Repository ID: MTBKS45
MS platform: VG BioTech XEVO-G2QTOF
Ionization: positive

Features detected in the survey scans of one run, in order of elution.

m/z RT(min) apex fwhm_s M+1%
171.147 0.06 4.4e2 1 -
159.965 0.07 3.9e2 1 -
156.969 0.10 3.9e2 1 -
96.962 0.10 5.4e2 1 -
142.960 0.12 3.9e2 1 -
145.931 0.13 4.4e2 5 -
142.961 0.14 3.8e2 1 -
145.953 0.15 4.4e2 1 -
118.944 0.16 4.2e2 1 -
142.957 0.16 3.4e2 1 -
111.022 0.18 3.9e2 1 -
159.966 0.19 4.8e2 1 -
163.941 0.19 4.8e2 3 -
161.972 0.20 3.4e2 1 -
117.936 0.20 4.5e2 3 -
163.941 0.21 4.4e2 2 -
171.150 0.23 3.4e2 3 -
145.956 0.25 3.8e2 1 -
159.969 0.26 4.8e2 1 -
158.004 0.27 3.7e2 2 -
145.931 0.29 4.4e2 2 -
158.001 0.30 3.8e2 1 -
163.942 0.31 4.8e2 3 -
142.961 0.31 3.8e2 1 -
96.962 0.31 4.7e2 1 -
163.939 0.33 4.2e2 1 -
163.943 0.34 3.6e2 1 -
142.963 0.35 4.6e2 4 -
158.003 0.37 3.5e2 1 -
118.943 0.37 4.5e2 2 -
97.969 0.39 5.1e2 4 -
117.936 0.39 4.3e2 2 -
159.969 0.39 4.0e2 5 -
139.964 0.40 4.4e2 2 -
118.942 0.41 3.6e2 1 -
117.936 0.42 3.5e2 2 -
145.955 0.43 3.4e2 1 -
163.941 0.43 4.8e2 6 -
159.967 0.43 3.9e2 1 -
96.962 0.44 4.1e2 2 -
142.962 0.46 4.4e2 4 -
145.931 0.46 3.6e2 1 -
97.970 0.49 4.5e2 3 -
118.944 0.51 4.2e2 1 -
159.969 0.53 4.4e2 1 -
143.960 0.53 7.5e2 5 -
182.987 0.56 5.0e2 4 -
139.965 0.56 5.3e2 3 -
159.970 0.56 5.2e2 1 -
142.962 0.57 3.8e2 4 -
163.943 0.58 5.3e2 1 -
142.958 0.58 3.5e2 1 -
145.929 0.59 4.5e2 1 -
96.962 0.60 3.9e2 3 -
163.941 0.60 3.9e2 1 -
135.949 0.60 4.3e2 0 -
143.960 0.60 8.2e2 1 -
158.006 0.61 4.2e2 0 -
142.960 0.63 3.9e2 3 -
118.943 0.63 3.8e2 2 -
163.941 0.64 4.3e2 3 -
145.955 0.64 3.4e2 2 -
117.935 0.65 5.0e2 1 -
145.929 0.65 3.5e2 1 -
96.962 0.65 4.5e2 4 -
139.964 0.65 4.1e2 2 -
158.006 0.65 4.0e2 1 -
97.970 0.66 4.1e2 2 -
182.987 0.67 5.0e2 2 -
159.969 0.68 3.6e2 3 -
145.932 0.69 3.4e2 3 -
147.171 0.69 5.2e2 1 -
102.035 0.70 7.4e2 3 -
247.894 0.70 3.7e2 2 -
112.113 0.71 6.7e2 3 -
558.863 0.71 4.6e2 1 -
330.928 0.71 4.4e2 1 -
558.840 0.71 4.2e2 1 -
670.837 0.71 3.4e2 1 -
270.950 0.71 4.8e2 2 -
430.854 0.71 4.1e2 1 -
429.852 0.71 6.1e2 3 -
167.016 0.71 5.5e2 1 -
243.004 0.71 4.0e2 1 -
228.971 0.71 3.4e2 1 -
702.792 0.72 4.8e2 1 -
385.927 0.72 4.4e2 1 -
416.889 0.72 4.3e2 1 -
113.010 0.72 3.6e2 2 -
296.944 0.72 3.4e2 1 -
90.527 0.72 5.9e2 2 -
134.000 0.72 5.2e2 3 -
415.870 0.72 4.6e2 1 -
148.977 0.72 7.1e2 4 -
413.871 0.72 5.9e2 3 -
559.859 0.72 5.5e2 1 -
66.019 0.72 5.4e2 0 -
114.105 0.72 5.4e2 0 -
68.977 0.72 4.6e2 2 -
530.869 0.72 3.5e2 1 -
